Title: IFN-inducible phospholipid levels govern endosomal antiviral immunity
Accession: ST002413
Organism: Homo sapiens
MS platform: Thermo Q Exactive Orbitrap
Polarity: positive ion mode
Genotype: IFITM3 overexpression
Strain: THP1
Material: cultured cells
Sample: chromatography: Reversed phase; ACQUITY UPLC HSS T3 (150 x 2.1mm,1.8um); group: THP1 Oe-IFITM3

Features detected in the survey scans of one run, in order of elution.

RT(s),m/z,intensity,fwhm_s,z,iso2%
641,830.706,4.7e4,4,-,-
641,668.619,2.2e4,10,-,-
641,798.681,1.7e5,4,-,-
641,646.613,1.1e5,5,1,-
641,600.556,9.0e4,7,1,-
641,620.597,7.4e4,5,1,-
641,337.273,4.9e4,5,-,-
641,628.602,3.0e4,4,-,-
641,723.509,2.1e4,56,-,-
641,781.669,1.8e4,7,-,-
641,767.535,1.8e4,10,-,-
641,190.159,1.7e4,9,-,-
642,579.534,6.0e4,4,-,-
642,704.666,3.9e4,4,-,-
642,605.512,3.0e4,3,-,-
642,596.561,2.7e4,3,-,-
642,561.524,2.3e4,4,-,-
642,668.593,2.0e4,3,-,-
642,181.014,1.7e4,14,-,-
642,254.983,1.7e4,9,-,-
643,827.701,1.3e5,10,1,19
643,826.667,6.8e4,16,-,-
643,565.519,3.9e4,7,-,-
643,858.636,2.9e4,9,-,-
643,217.111,2.9e4,59,-,-
643,251.260,1.9e4,9,-,-
644,626.572,2.1e5,5,1,-
644,868.678,6.9e4,17,1,-
644,823.668,6.8e4,7,1,-
644,631.527,5.8e4,5,1,-
644,669.543,4.7e4,4,-,-
644,127.127,4.6e4,35,-,-
644,238.036,4.4e4,84,-,-
644,591.534,3.1e4,4,-,-
644,712.644,3.1e4,7,-,-
644,850.629,3.0e4,9,-,-
644,327.289,2.7e4,7,-,-
644,201.975,2.5e4,65,-,-
644,411.346,2.3e4,5,-,-
644,225.997,1.9e4,52,-,-
644,276.902,1.5e4,12,-,-
644,244.033,1.5e4,7,-,-
644,201.002,1.3e4,7,-,-
645,664.588,2.6e5,5,1,-
645,669.577,1.4e5,5,1,-
645,633.506,6.2e4,5,-,-
645,876.682,2.2e4,11,-,-
645,225.002,2.1e4,61,-,-
645,140.107,1.9e4,147,-,-
646,652.587,6.7e4,4,1,-
646,892.678,2.4e4,32,-,-
646,182.190,1.6e4,9,-,-
646,780.588,1.0e5,8,1,-
646,155.149,7.3e4,41,-,-
646,838.715,4.0e4,4,-,-
646,634.613,3.6e4,6,-,-
646,219.065,3.2e4,56,-,-
646,297.242,2.4e4,12,-,-
646,268.061,2.3e4,26,-,-
646,853.688,1.5e4,5,-,-
646,136.087,1.3e4,6,-,-
646,132.102,1.3e4,5,-,-
648,632.633,8.5e4,4,1,-
648,758.222,4.5e4,3,-,-
648,860.651,3.9e4,5,1,-
648,732.552,3.6e4,24,-,-
648,809.622,3.4e4,12,-,-
648,827.668,2.9e4,15,-,-
648,242.036,2.7e4,56,-,-
648,286.931,1.4e4,3,-,-
648,870.749,2.4e5,4,1,14
648,698.254,1.1e5,3,1,-
648,650.644,6.7e4,4,1,-
648,654.567,5.2e4,5,1,-
648,919.655,3.4e4,3,-,-
648,127.128,3.0e4,14,-,-
648,894.693,2.8e4,22,-,-
648,690.602,2.7e4,4,-,-
648,210.008,1.6e4,6,-,-
648,485.359,1.4e4,10,-,-
649,784.620,1.7e5,9,1,-
649,692.654,4.2e4,4,-,-
649,679.431,4.2e4,4,-,-
649,674.555,2.2e4,7,-,-
650,619.527,1.5e5,5,1,-
650,810.636,7.2e4,9,1,-
650,714.623,2.2e4,9,-,-
651,579.534,1.7e5,5,1,-
651,828.646,5.4e4,10,-,-
651,684.650,4.8e4,5,1,-
651,169.177,2.3e4,38,-,-
651,195.123,1.5e4,11,-,-
651,341.305,3.1e5,4,1,-
651,605.550,3.0e5,5,1,-
651,339.289,2.6e5,5,1,-
651,313.273,1.7e5,7,1,-
651,555.534,1.1e5,5,-,-
651,623.561,7.0e4,3,-,-
651,681.613,5.9e4,5,-,-
651,577.517,5.1e4,5,-,-
651,661.516,5.0e4,5,-,-
651,853.652,4.1e4,9,1,-
651,697.596,2.7e4,3,-,-
651,183.177,1.9e4,38,-,-
651,522.597,1.9e4,11,-,-
651,241.216,1.7e4,83,-,-
651,392.287,1.6e4,86,-,-
653,630.618,2.8e5,5,1,12
653,581.550,2.6e5,4,1,-
653,706.682,2.1e5,4,1,13
653,666.603,1.9e5,5,1,-
653,802.631,1.0e5,8,1,18
653,841.715,9.1e4,10,1,17
653,537.524,7.4e4,5,-,-
653,155.148,6.5e4,14,-,-
653,814.686,6.4e4,10,-,-
653,873.752,6.3e4,9,1,-
653,672.592,3.6e4,5,-,-
653,369.337,3.4e4,4,-,-
653,671.558,3.2e4,6,-,-
653,852.646,2.7e4,10,-,-
653,679.482,2.0e4,58,-,-
653,928.674,1.4e4,7,-,-
653,604.603,2.1e5,3,1,-
653,668.618,1.7e5,3,1,73
653,563.539,1.3e5,5,1,-
653,680.666,1.3e5,3,1,-
653,603.532,7.7e4,5,1,-
653,644.594,7.3e4,5,1,-
653,922.659,6.5e4,9,1,-
653,826.712,5.4e4,5,-,-
653,598.577,4.8e4,6,-,-
653,224.001,3.3e4,62,-,-
653,749.748,3.2e4,5,-,-
653,235.233,3.1e4,7,-,-
653,829.650,2.9e4,10,-,-
653,852.684,2.8e4,22,-,-
653,631.565,2.8e4,11,-,-
653,544.493,2.7e4,9,-,-
653,836.650,2.6e4,16,-,-
653,249.248,2.5e4,26,-,-
653,777.653,2.4e4,18,-,-
653,642.566,2.3e4,7,-,-
653,908.595,2.3e4,5,-,-
653,895.697,2.1e4,16,-,-
653,284.295,1.8e4,85,-,-
653,279.232,1.5e4,16,-,-
653,129.130,1.4e4,7,-,-
654,674.607,3.2e4,4,-,-
654,255.018,1.7e4,64,-,-
656,802.666,1.9e5,16,1,20
656,818.712,1.3e5,12,1,-
656,638.608,5.1e4,14,1,-
656,624.592,3.7e4,7,-,-
656,608.569,3.0e4,5,-,-
656,628.587,2.9e4,5,-,-
656,846.688,2.0e4,17,-,-
656,589.555,2.0e4,5,-,-
656,183.177,1.8e4,22,-,-
656,664.573,1.8e4,7,-,-
656,172.133,1.6e4,108,-,-
656,237.245,1.5e4,21,-,-
657,698.609,1.3e5,5,1,-
657,844.679,7.2e4,17,-,-
657,824.649,2.7e4,14,1,-
657,665.627,2.2e4,17,-,-
657,677.512,1.4e4,3,-,-
658,697.609,1.2e5,5,-,-
658,772.273,1.2e5,4,1,53
658,661.537,6.6e4,5,1,-
658,624.629,5.0e4,4,-,-
658,439.378,3.7e4,4,-,-
658,654.603,3.4e4,6,-,-
658,832.240,3.0e4,3,-,-
658,726.660,2.3e4,4,-,-
658,295.227,2.0e4,3,-,-
658,668.654,4.0e4,5,1,-
658,740.675,3.0e4,7,-,-
658,662.644,2.9e4,7,-,-
658,155.100,2.1e4,20,-,-
660,857.637,2.3e4,50,-,-
660,210.008,1.5e4,14,-,-
660,197.194,1.4e4,10,-,-
660,263.091,1.1e4,5,-,-
660,682.598,1.2e5,5,1,-
660,636.629,1.2e5,4,1,-
660,840.730,6.2e4,4,-,-
660,812.652,5.4e4,10,1,-
660,737.617,5.3e4,16,1,-
660,845.681,4.9e4,16,-,-
660,618.618,4.8e4,4,-,-
660,664.624,4.3e4,19,-,-
660,696.592,4.0e4,14,-,-
660,720.686,3.1e4,4,-,-
660,694.682,2.9e4,4,-,-
660,878.698,2.9e4,19,-,-
660,558.509,2.3e4,9,-,-
660,897.711,1.9e4,23,-,-
660,485.358,1.4e4,7,-,-
660,316.212,1.3e4,9,-,-
